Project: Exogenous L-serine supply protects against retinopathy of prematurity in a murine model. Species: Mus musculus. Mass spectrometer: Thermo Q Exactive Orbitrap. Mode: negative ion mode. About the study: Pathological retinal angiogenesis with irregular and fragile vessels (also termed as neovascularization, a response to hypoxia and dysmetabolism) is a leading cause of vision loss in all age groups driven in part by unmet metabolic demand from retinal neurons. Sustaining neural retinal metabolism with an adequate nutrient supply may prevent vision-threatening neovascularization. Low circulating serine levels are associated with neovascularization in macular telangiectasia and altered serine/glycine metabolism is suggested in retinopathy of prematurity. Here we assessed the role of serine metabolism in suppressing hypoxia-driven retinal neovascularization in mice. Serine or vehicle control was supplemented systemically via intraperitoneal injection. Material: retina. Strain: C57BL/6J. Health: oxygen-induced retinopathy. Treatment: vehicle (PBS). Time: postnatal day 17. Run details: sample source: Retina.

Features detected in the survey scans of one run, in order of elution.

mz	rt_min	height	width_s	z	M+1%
111.0186	8.33	1.8e5	18	1	4
287.0510	8.35	2.5e5	18	1	8
203.0812	8.42	2.7e6	15	1	11
128.0339	8.44	8.1e5	16	1	4
116.0492	8.44	1.2e5	15	-	-
167.0117	8.53	1.3e5	17	-	-
130.0859	8.55	9.7e5	14	1	5
137.1031	8.55	5.6e5	13	-	-
80.9639	8.55	4.5e5	18	-	-
110.9744	8.55	2.8e5	17	-	-
243.0610	8.57	2.4e5	13	1	10
173.0553	8.57	1.5e5	8	-	-
150.0406	8.59	2.7e6	13	1	4
152.9944	8.59	2.9e5	7	-	-
133.0141	8.59	2.7e5	12	1	4
179.0546	8.64	1.4e5	11	1	6
148.0423	8.66	8.5e5	12	-	-
154.0561	8.66	2.2e5	13	-	-
125.8988	8.66	1.9e5	14	-	-
123.9007	8.68	6.2e5	15	-	-
135.9437	8.68	2.0e5	23	1	3
167.0196	8.72	2.2e6	10	1	4
242.0770	8.77	3.2e5	12	1	9
149.0441	8.77	1.1e5	8	-	-
171.8303	8.80	1.5e5	14	-	-
226.9952	8.82	1.7e6	27	1	6
169.8325	8.82	4.7e5	14	-	-
167.8353	8.82	3.8e5	15	-	-
142.9972	8.82	2.1e5	27	-	-
99.0075	8.82	1.7e5	26	-	-
137.0342	8.82	1.5e5	6	1	6
278.0538	8.86	1.7e5	12	1	10
135.0284	8.89	5.0e6	10	1	3
163.0233	8.89	1.9e5	8	-	-
129.0179	8.91	3.6e5	58	-	-
92.9267	8.93	2.4e5	14	-	-
94.9238	8.93	1.7e5	12	-	-
330.9176	8.93	1.4e5	7	1	20
197.8066	8.95	1.2e6	6	-	-
195.8096	8.95	8.9e5	6	-	-
160.8406	8.95	7.8e5	6	-	-
162.8376	8.95	7.5e5	6	-	-
199.8036	8.95	5.3e5	6	-	-
258.9198	8.95	1.3e5	8	-	-
208.9332	8.98	1.0e6	12	-	-
210.9303	8.98	4.0e5	12	-	-
96.9685	8.98	3.8e5	15	-	-
232.9234	8.98	2.9e5	9	-	-
286.9108	8.98	2.1e5	9	-	-
250.9804	8.98	1.3e5	20	-	-
98.9656	8.98	1.2e5	15	-	-
318.0599	9.00	2.4e6	7	1	10
134.8639	9.00	1.3e6	22	-	-
139.0499	9.00	5.9e5	7	1	4
136.8616	9.00	3.2e5	21	-	-
132.8664	9.02	1.4e6	25	-	-
601.1518	9.02	7.3e5	8	1	19
199.0366	9.02	3.8e5	7	1	7
211.0269	9.02	1.3e5	7	-	-
165.0391	9.04	3.3e5	10	-	-
82.9529	9.04	2.2e5	7	-	-
163.0597	9.09	1.6e5	9	1	7
277.0853	9.09	1.3e5	12	-	-
125.8977	9.11	1.3e5	18	-	-
150.0407	9.13	6.1e5	14	1	4
565.1750	9.13	4.9e5	12	1	20
131.0349	9.13	1.6e5	22	-	-
91.0289	9.13	1.3e5	23	-	-
282.0831	9.15	1.7e7	14	1	11
283.0808	9.15	2.3e5	13	1	4
135.0284	9.22	1.5e6	13	1	3
145.0128	9.22	4.3e5	10	1	5
572.0790	9.22	1.2e5	9	1	20
242.0328	9.26	1.1e5	9	-	-
172.9565	9.37	3.3e5	13	-	-
165.0390	9.41	3.5e5	16	-	-
123.9007	9.48	7.4e5	66	1	1
114.9349	9.50	3.1e5	50	-	-
142.9972	9.50	2.4e5	16	1	3
245.0420	9.55	2.4e6	8	1	5
125.8987	9.55	2.5e5	36	-	-
179.0547	9.60	1.9e5	11	1	5
256.0485	9.66	2.1e5	23	-	-
181.0275	9.71	9.6e5	13	1	3
154.9459	9.71	1.7e5	21	-	-
165.0178	9.76	4.9e6	9	1	9
121.0281	9.76	2.0e6	9	1	5
195.0496	9.76	1.8e6	13	1	5
136.0390	9.78	1.9e5	12	1	5
116.0703	9.83	1.3e6	13	1	4
122.0841	9.83	2.6e5	13	-	-
139.9831	9.85	2.8e6	11	1	2
129.0179	9.88	1.8e5	57	-	-
202.0472	9.88	1.1e5	14	1	11
180.0652	9.91	4.9e6	12	1	9
190.0925	9.91	8.7e5	11	-	-
165.0390	9.91	5.1e5	11	1	4
154.0165	9.91	1.1e5	9	-	-
116.9272	9.93	2.6e5	12	-	-
383.1214	9.93	1.7e5	10	1	15
157.0353	9.95	3.8e5	7	1	3
218.0657	10.01	2.7e5	7	1	9
116.9331	10.03	1.8e5	127	-	-
196.0271	10.06	1.8e6	8	1	5
114.9349	10.06	4.2e5	24	-	-
132.8664	10.06	2.1e5	12	-	-
214.8316	10.06	1.4e5	51	-	-
254.9805	10.06	1.1e5	9	-	-
124.0060	10.06	1.1e5	7	-	-
175.0232	10.08	4.3e7	10	1	7
115.0023	10.08	1.3e6	10	1	3
87.0074	10.08	1.3e6	10	1	2
351.0557	10.08	9.1e5	10	1	11
359.0416	10.08	5.9e5	8	1	11
174.0157	10.08	4.3e5	12	-	-
253.0009	10.08	2.3e5	9	1	6
212.8334	10.08	1.4e5	55	-	-
358.0452	10.08	1.3e5	8	-	-
71.0126	10.08	1.1e5	12	-	-
373.0377	10.10	2.3e5	12	1	15
308.0975	10.10	1.5e5	9	1	13
234.9902	10.10	1.1e5	9	-	-
175.0660	10.15	2.1e5	11	1	7
161.0441	10.17	9.8e5	9	1	5
215.9451	10.19	3.1e6	9	1	2
133.9903	10.19	1.9e5	9	-	-
204.0500	10.19	1.5e5	8	1	9
165.9624	10.19	1.4e5	9	-	-
224.0221	10.26	2.3e5	8	1	5
247.0382	10.28	1.2e5	8	1	7
188.0551	10.30	1.6e6	7	1	6
146.0444	10.30	1.1e5	24	-	-
112.0390	10.35	5.4e5	17	1	4
190.0166	10.35	2.0e5	10	-	-
116.9271	10.37	3.5e5	18	-	-
172.9566	10.40	4.2e5	12	-	-
154.9460	10.40	2.4e5	15	-	-
194.9045	10.40	1.5e5	16	-	-
195.0496	10.42	5.3e5	7	1	6
196.0213	10.49	1.8e5	11	1	8
174.0392	10.51	3.9e7	10	1	7
130.0495	10.51	2.7e6	10	1	4
88.0391	10.51	9.8e5	10	1	2
114.0183	10.51	5.8e5	10	1	3
371.0695	10.51	3.1e5	7	1	12
156.0288	10.51	2.9e5	10	1	7
132.0288	10.51	1.1e5	10	-	-
173.9974	10.54	2.5e5	10	1	6
273.9650	10.54	1.8e5	11	1	10
114.9349	10.63	3.4e5	53	-	-
606.0731	10.69	2.3e6	13	1	14
558.0631	10.69	2.2e5	14	-	-
182.9954	10.69	1.5e5	8	-	-
145.0128	10.69	1.2e5	8	1	5
173.9975	10.74	1.6e5	11	-	-
174.0800	10.74	1.3e5	9	-	-
302.5322	10.76	2.3e5	14	-	-
114.0546	10.78	1.6e6	12	1	4
120.0684	10.78	1.9e5	12	-	-
196.8654	10.80	1.2e5	73	-	-
124.0059	10.83	2.9e5	7	-	-
195.9907	10.83	1.6e5	7	-	-
298.0226	10.83	1.3e5	19	1	7
152.0008	10.83	1.1e5	7	-	-
135.0284	10.85	2.0e6	9	1	3
207.0132	10.85	3.6e5	8	1	6
181.0703	10.85	3.1e5	12	1	7
129.0178	10.87	1.2e6	26	-	-
175.0233	10.87	7.3e5	5	-	-
172.9564	10.87	2.0e5	5	-	-
154.9459	10.87	1.8e5	5	-	-
132.8664	10.87	1.6e5	7	-	-
107.9328	10.89	1.2e5	88	-	-
191.0183	10.91	1.3e6	19	1	5
87.0074	10.91	7.9e5	23	1	2
209.0289	10.91	3.4e5	16	1	6
101.0231	10.91	1.3e5	26	1	4
111.0074	10.94	1.5e5	19	-	-
165.0390	10.94	1.3e5	24	-	-
306.0753	10.96	4.6e5	19	1	9
662.1009	10.98	4.7e5	12	1	23
540.0526	10.98	3.8e5	12	1	16
85.0282	11.03	1.8e5	28	-	-
117.0179	11.05	1.5e6	18	1	3
73.0282	11.05	1.3e5	19	-	-
147.0284	11.07	2.8e6	26	1	4
107.0349	11.10	3.7e5	20	1	3
173.0917	11.10	1.3e5	11	1	7
152.9848	11.12	1.7e5	8	-	-
172.9565	11.14	2.3e5	8	-	-
116.9271	11.14	2.3e5	12	-	-
194.9043	11.14	1.1e5	9	-	-
217.0816	11.16	1.1e5	8	-	-
106.0396	11.18	9.4e5	20	-	-
124.0305	11.28	1.3e6	22	-	-
81.9519	11.30	2.6e5	22	-	-
146.0444	11.33	1.8e7	15	1	5
128.0338	11.33	2.0e6	15	1	5
102.0547	11.33	1.7e6	15	1	4
125.0030	11.36	4.2e5	22	-	-
